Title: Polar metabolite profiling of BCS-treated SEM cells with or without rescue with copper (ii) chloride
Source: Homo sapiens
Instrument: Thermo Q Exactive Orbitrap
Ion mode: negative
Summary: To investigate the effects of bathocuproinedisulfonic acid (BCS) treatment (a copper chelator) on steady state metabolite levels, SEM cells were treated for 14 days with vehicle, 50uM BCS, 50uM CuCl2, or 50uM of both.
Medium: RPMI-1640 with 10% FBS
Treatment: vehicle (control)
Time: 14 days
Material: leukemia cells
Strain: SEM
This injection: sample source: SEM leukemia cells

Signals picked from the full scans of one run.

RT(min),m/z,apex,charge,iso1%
8.49,145.051,1.9e5,-,-
8.49,185.082,1.9e5,-,-
8.49,108.996,1.6e5,-,-
8.49,163.113,1.5e5,-,-
8.49,394.987,1.5e5,-,-
8.49,137.024,1.4e5,-,-
8.49,416.947,1.4e5,-,-
8.49,84.009,1.1e5,-,-
8.52,166.054,8.9e5,-,-
8.52,295.885,6.3e5,-,-
8.52,593.960,5.0e5,1,30
8.52,172.958,3.6e5,-,-
8.52,248.973,3.4e5,-,-
8.52,123.902,2.9e5,-,-
8.52,409.079,2.8e5,-,-
8.52,664.120,2.8e5,1,31
8.52,341.052,2.7e5,-,-
8.52,351.074,2.6e5,-,-
8.52,81.046,2.4e5,-,-
8.52,113.024,1.9e5,-,-
8.52,255.015,1.8e5,-,-
8.52,155.035,1.7e5,-,-
8.52,290.088,1.6e5,-,-
8.52,125.024,1.6e5,-,-
8.52,198.954,1.5e5,-,-
8.52,215.033,1.4e5,-,-
8.52,299.880,1.3e5,-,-
8.52,154.947,1.2e5,-,-
8.52,183.013,1.1e5,-,-
8.52,173.046,1.1e5,-,-
8.52,208.935,1.0e5,-,-
8.52,429.090,1.0e5,-,-
8.52,139.040,1.0e5,-,-
8.54,217.083,2.7e5,-,-
8.54,96.977,2.4e5,-,-
8.54,409.100,2.3e5,-,-
8.54,201.982,1.6e5,-,-
8.54,163.062,1.5e5,-,-
8.54,74.991,1.4e5,-,-
8.54,315.057,1.4e5,-,-
8.54,341.036,1.2e5,-,-
8.54,213.041,1.1e5,-,-
8.56,379.089,1.6e5,-,-
8.57,381.085,8.2e5,1,15
8.57,346.992,4.3e5,1,13
8.57,131.035,1.9e5,-,-
8.57,169.016,1.8e5,-,-
8.57,183.000,1.6e5,-,-
8.57,122.025,1.5e5,-,-
8.57,161.046,1.3e5,-,-
8.57,149.010,1.1e5,-,-
8.57,92.022,1.0e5,-,-
8.59,411.096,6.7e5,1,21
8.59,352.057,1.9e5,-,-
8.59,380.089,1.4e5,-,-
8.59,222.999,1.2e5,-,-
8.59,328.015,1.1e5,-,-
8.59,353.054,7.4e5,-,-
8.59,345.067,4.8e5,-,-
8.59,329.073,4.7e5,-,-
8.59,338.062,4.0e5,-,-
8.59,367.069,2.9e5,-,-
8.59,410.100,2.0e5,-,-
8.59,351.055,2.0e5,-,-
8.59,201.113,1.4e5,-,-
8.59,185.118,1.2e5,-,-
8.59,137.941,1.2e5,-,-
8.59,165.997,1.1e5,-,-
8.59,337.095,1.0e5,-,-
8.62,269.014,1.2e6,1,5
8.62,308.099,6.9e5,-,-
8.62,268.018,4.0e5,-,-
8.62,286.003,3.8e5,-,-
8.62,143.071,1.9e5,-,-
8.62,117.056,1.0e5,-,-
8.62,272.041,1.0e5,-,-
8.64,541.100,5.7e5,-,-
8.64,361.056,2.7e5,-,-
8.64,258.985,3.3e5,-,-
8.64,232.066,2.3e5,-,-
8.64,101.004,1.8e5,-,-
8.64,233.030,1.1e5,-,-
8.64,354.056,1.1e5,-,-
8.64,383.082,1.1e5,-,-
8.66,368.089,6.1e5,-,-
8.67,118.051,1.0e6,-,-
8.67,220.179,4.5e5,-,-
8.67,193.036,4.2e5,-,-
8.67,376.128,3.7e5,-,-
8.67,264.966,2.1e5,-,-
8.67,361.099,2.0e5,-,-
8.67,349.078,1.8e5,-,-
8.67,445.120,1.7e5,-,-
8.67,157.051,1.7e5,-,-
8.67,351.977,1.4e5,-,-
8.67,535.087,1.3e5,-,-
8.67,542.105,1.3e5,-,-
8.67,506.981,1.3e5,-,-
8.67,299.042,1.2e5,-,-
8.67,273.026,1.2e5,-,-
8.67,279.037,1.1e5,-,-
8.68,391.089,3.2e5,-,-
8.68,340.061,2.4e5,-,-
8.68,338.037,2.2e5,-,-
8.68,338.122,2.2e5,-,-
8.68,355.075,1.3e5,-,-
8.69,187.022,1.2e6,-,-
8.69,123.061,9.4e5,-,-
8.69,80.965,7.8e5,-,-
8.69,369.046,7.7e5,1,9
8.69,396.024,4.3e5,-,-
8.69,333.093,4.1e5,-,-
8.69,138.986,3.9e5,-,-
8.69,164.015,3.5e5,-,-
8.69,227.202,2.7e5,-,-
8.69,513.108,1.7e5,-,-
8.71,397.110,3.8e5,-,-
8.71,557.075,2.0e5,-,-
8.71,451.022,1.8e6,1,17
8.71,84.770,5.0e5,-,-
8.71,519.105,4.1e5,-,-
8.71,115.040,4.0e5,-,-
8.71,137.024,3.5e5,-,-
8.71,72.993,3.4e5,-,-
8.71,527.104,2.8e5,-,-
8.71,357.067,2.7e5,-,-
8.71,235.170,2.4e5,-,-
8.71,227.020,2.0e5,-,-
8.71,281.249,1.9e5,-,-
8.71,293.068,1.7e5,-,-
8.71,303.072,1.5e5,-,-
8.71,233.047,1.5e5,-,-
8.71,248.034,1.5e5,-,-
8.71,261.149,1.5e5,-,-
8.71,417.052,1.4e5,-,-
8.71,253.056,1.3e5,-,-
8.71,277.944,1.3e5,-,-
8.73,338.900,2.9e5,-,-
8.73,264.160,2.7e5,-,-
8.74,332.092,1.2e6,-,-
8.74,309.916,1.1e6,1,16
8.74,191.037,5.0e5,-,-
8.74,166.075,4.0e5,-,-
8.74,101.004,3.1e5,-,-
8.74,233.155,2.5e5,-,-
8.74,284.267,1.9e5,-,-
8.74,229.959,1.7e5,-,-
8.74,249.150,1.6e5,-,-
8.74,241.217,1.3e5,-,-
8.74,549.084,1.3e5,-,-
8.74,542.103,1.1e5,-,-
8.74,543.070,1.1e5,-,-
8.76,403.110,1.7e5,-,-
8.76,136.033,1.7e5,-,-
8.76,353.008,1.2e5,-,-
8.76,273.959,1.1e5,-,-
8.79,371.019,1.7e6,1,16
8.79,546.958,6.4e5,1,24
8.79,193.014,3.4e5,-,-
8.79,396.970,3.4e5,-,-
8.79,422.040,2.4e5,-,-
8.79,313.057,2.1e5,-,-
8.79,311.911,1.7e5,-,-
8.79,229.987,1.7e5,-,-
8.79,652.071,1.5e5,-,-
8.79,242.176,1.5e5,-,-
8.81,422.143,1.6e6,1,16
8.81,196.025,8.7e5,-,-
8.81,593.942,2.7e5,-,-
8.81,123.009,2.5e5,-,-
8.81,610.177,2.2e5,-,-
8.81,122.025,1.8e5,-,-
8.81,280.029,1.5e5,-,-
8.81,366.970,1.4e5,-,-
8.81,250.145,1.1e5,-,-
8.81,165.002,1.1e5,-,-
8.81,301.056,1.1e5,-,-
8.81,103.040,1.0e5,-,-
8.81,279.036,1.0e5,-,-
8.84,197.022,8.9e5,-,-
8.84,255.992,5.8e5,-,-
8.84,212.002,4.5e5,-,-
8.84,124.023,3.5e5,-,-
8.84,207.051,1.8e5,-,-
8.84,238.065,1.6e5,-,-
8.84,201.982,1.5e5,-,-
8.84,149.010,1.5e5,-,-
8.84,229.047,1.2e5,-,-
8.84,379.050,1.1e5,-,-
8.86,256.096,1.2e6,1,10
8.86,88.040,1.0e6,-,-
8.86,381.085,1.0e6,1,15
8.86,166.054,7.4e5,-,-
8.86,223.046,3.9e5,-,-
8.86,308.051,3.3e5,-,-
8.86,226.049,3.2e5,-,-
8.86,242.080,2.8e5,-,-
8.86,138.015,1.8e5,-,-
8.86,169.087,1.5e5,-,-
8.86,337.095,1.4e5,-,-
8.86,152.996,1.3e5,-,-
8.88,419.064,9.8e5,1,15
8.88,351.093,3.2e5,1,15
8.88,292.072,1.4e5,-,-
8.89,325.059,8.7e5,1,12
8.89,92.047,4.3e5,-,-
8.89,335.061,3.6e5,-,-
8.89,229.083,2.7e5,-,-
8.89,380.089,2.6e5,-,-
8.89,418.068,2.4e5,-,-
8.89,123.902,2.3e5,-,-
8.89,113.024,2.3e5,-,-
8.89,165.099,2.3e5,-,-
8.89,108.996,2.1e5,-,-
8.89,373.099,1.7e5,-,-
8.89,127.040,1.6e5,-,-
8.89,135.971,1.6e5,-,-
8.89,219.071,1.5e5,-,-
8.89,180.990,1.3e5,-,-
8.89,165.997,1.3e5,-,-
8.89,137.007,1.2e5,-,-
8.89,83.014,1.1e5,-,-
8.89,120.999,1.1e5,-,-
8.89,127.076,1.0e5,-,-
8.90,425.094,1.6e6,1,17
8.90,439.149,1.1e6,1,22
8.91,119.035,7.7e5,-,-
8.91,381.111,4.7e5,1,10
8.91,136.040,2.6e5,-,-
8.91,561.971,2.2e5,-,-
8.91,397.080,2.1e5,-,-
8.91,452.077,1.4e5,-,-
8.91,333.083,1.3e5,-,-
8.91,201.113,1.2e5,-,-
8.91,417.987,1.2e5,-,-
8.91,244.986,1.1e5,-,-
8.91,415.106,1.1e5,-,-
8.91,155.035,1.0e5,-,-
8.93,312.037,3.7e5,-,-
8.93,331.555,1.4e5,-,-
8.93,290.055,1.2e5,-,-
8.93,364.057,4.5e5,-,-
8.93,197.046,2.4e5,-,-
8.93,164.985,2.2e5,-,-
8.93,371.047,1.7e5,-,-
8.93,169.051,1.6e5,-,-
8.93,179.035,1.3e5,-,-
8.93,143.035,1.3e5,-,-
8.93,130.999,1.2e5,-,-
8.95,451.073,7.0e5,-,-
8.95,343.067,3.3e5,1,25
8.95,423.078,3.2e5,1,17
8.96,365.054,1.9e6,1,13
8.96,433.080,1.4e6,1,17
8.96,321.081,9.1e5,-,-
8.96,664.120,7.3e5,1,25
8.96,416.101,4.2e5,1,23
8.96,432.084,3.9e5,-,-
8.96,241.036,3.8e5,1,21
8.96,467.085,3.6e5,1,11
8.96,153.019,3.5e5,-,-
8.96,238.979,3.0e5,-,-
8.96,338.017,1.7e5,-,-
8.96,277.145,1.6e5,-,-
8.96,125.006,1.5e5,-,-
8.96,353.089,1.3e5,-,-
8.96,393.067,1.3e5,-,-
8.96,72.993,1.3e5,-,-
8.96,227.067,1.1e5,-,-
8.96,377.053,1.1e5,-,-
8.96,299.880,1.0e5,-,-
8.96,122.991,1.0e5,-,-
8.96,93.001,1.0e5,-,-
8.96,330.981,1.0e5,-,-
8.98,395.083,2.5e5,1,27
8.98,343.043,1.9e5,-,-
8.98,394.992,1.7e5,-,-
8.98,179.056,1.0e5,-,-
8.98,146.025,1.0e5,-,-
9.00,295.885,6.3e5,1,9
9.00,389.053,1.1e5,-,-
9.01,217.036,1.4e6,1,14
9.01,271.004,1.2e6,-,-
9.01,79.957,1.8e5,-,-
9.01,164.000,1.5e5,-,-
9.01,144.111,1.0e5,-,-
9.03,261.062,4.6e5,-,-
9.03,294.055,2.6e5,-,-
9.03,499.051,1.8e5,1,14
9.03,521.032,1.2e5,-,-
9.03,168.043,9.6e5,-,-
9.03,249.022,6.1e5,-,-
9.03,213.041,1.5e5,-,-
9.03,335.095,1.5e5,-,-
9.03,313.041,1.3e5,-,-
9.03,286.978,1.2e5,-,-
9.05,397.025,1.2e5,-,-
9.05,273.000,1.0e5,-,-
9.06,313.057,2.7e5,-,-
9.06,519.979,2.3e5,1,25
9.08,475.003,1.2e5,1,23
9.08,292.059,4.8e5,-,-
9.08,456.087,3.2e5,-,-
9.08,345.083,2.5e5,-,-
9.08,185.155,1.5e5,-,-
9.08,343.052,1.4e5,-,-
9.08,177.019,1.1e5,-,-
9.11,101.024,1.2e6,-,-
9.11,336.062,6.4e5,-,-
9.11,335.042,4.4e5,1,20
9.11,215.020,4.2e5,-,-
9.11,305.032,4.0e5,-,-
9.11,369.004,2.3e5,1,11
9.11,145.056,2.3e5,-,-
9.11,277.037,1.7e5,-,-
9.11,288.040,1.2e5,-,-
9.11,232.925,1.2e5,-,-
9.11,254.997,1.1e5,-,-
9.11,414.086,1.1e5,-,-
9.11,217.083,1.1e5,-,-
9.11,444.973,1.1e5,-,-
9.11,334.046,1.1e5,-,-
9.13,242.067,1.6e6,1,13
9.13,349.078,6.3e5,-,-
9.13,346.056,8.9e5,-,-
9.13,327.057,2.2e5,-,-
9.13,109.041,2.0e5,-,-
9.13,151.025,1.4e5,-,-
9.13,266.999,1.3e5,-,-
9.13,139.004,1.2e5,-,-
9.13,93.019,1.2e5,-,-
9.13,213.186,1.1e5,-,-
9.13,424.970,1.1e5,-,-
9.13,236.988,1.1e5,-,-
9.13,465.068,1.0e5,-,-
9.15,319.067,2.5e5,-,-
9.15,333.092,1.6e5,-,-
9.16,346.992,9.3e5,1,14
9.16,313.113,8.1e5,1,13
9.16,187.025,6.6e5,-,-
9.16,371.063,4.2e5,1,19
9.16,307.031,3.3e5,1,23
9.16,497.095,3.2e5,1,23
9.16,289.068,3.0e5,-,-
9.16,201.041,2.9e5,-,-
9.16,173.046,2.9e5,-,-
9.16,146.059,2.7e5,-,-
9.16,345.996,2.7e5,-,-
9.16,309.083,2.4e5,-,-
9.16,309.047,2.1e5,-,-
9.16,351.037,1.9e5,-,-
9.16,203.020,1.7e5,-,-
9.16,787.122,1.7e5,-,-
9.16,427.091,1.4e5,-,-
9.16,129.039,1.4e5,-,-
9.16,125.036,1.4e5,-,-
9.16,355.051,1.3e5,-,-
9.16,170.009,1.3e5,-,-
9.16,350.081,1.2e5,-,-
9.16,230.067,1.2e5,-,-
9.16,165.095,1.1e5,-,-
9.16,110.025,1.0e5,-,-
9.18,273.025,1.4e6,1,12
9.18,253.057,8.1e5,1,9
9.18,186.005,6.5e5,-,-
9.18,193.036,4.5e5,-,-
9.18,200.057,2.7e5,-,-
9.18,245.078,2.3e5,-,-
9.18,314.966,2.1e5,-,-
9.18,808.176,2.0e5,-,-
9.18,295.047,1.1e5,-,-
9.20,244.018,1.6e5,1,12
9.20,425.074,1.2e5,-,-
9.21,540.053,1.2e6,1,19
9.21,171.030,5.8e5,-,-
9.21,152.035,1.4e5,-,-
9.21,73.570,1.3e5,-,-
9.21,142.999,1.2e5,-,-
9.21,319.028,1.0e5,-,-
9.23,395.009,1.1e5,-,-
9.23,243.015,1.4e6,-,-
9.23,218.067,8.8e5,-,-
9.23,251.041,6.7e5,-,-
9.23,299.098,3.7e5,1,6
9.23,427.036,3.4e5,1,17
9.23,383.064,2.4e5,-,-
9.23,504.017,1.4e5,-,-
9.23,377.002,1.0e5,-,-
9.25,505.013,4.0e5,-,-
9.25,295.067,2.1e5,-,-
9.26,265.035,1.4e5,-,-
9.28,435.107,1.4e5,-,-
9.28,233.971,7.7e5,-,-
9.28,114.020,5.7e5,-,-
9.28,289.056,5.6e5,1,9
9.28,248.973,3.0e5,-,-
9.28,185.009,2.7e5,-,-
9.28,317.052,2.1e5,-,-
9.28,373.079,2.1e5,-,-
9.28,453.101,2.0e5,-,-
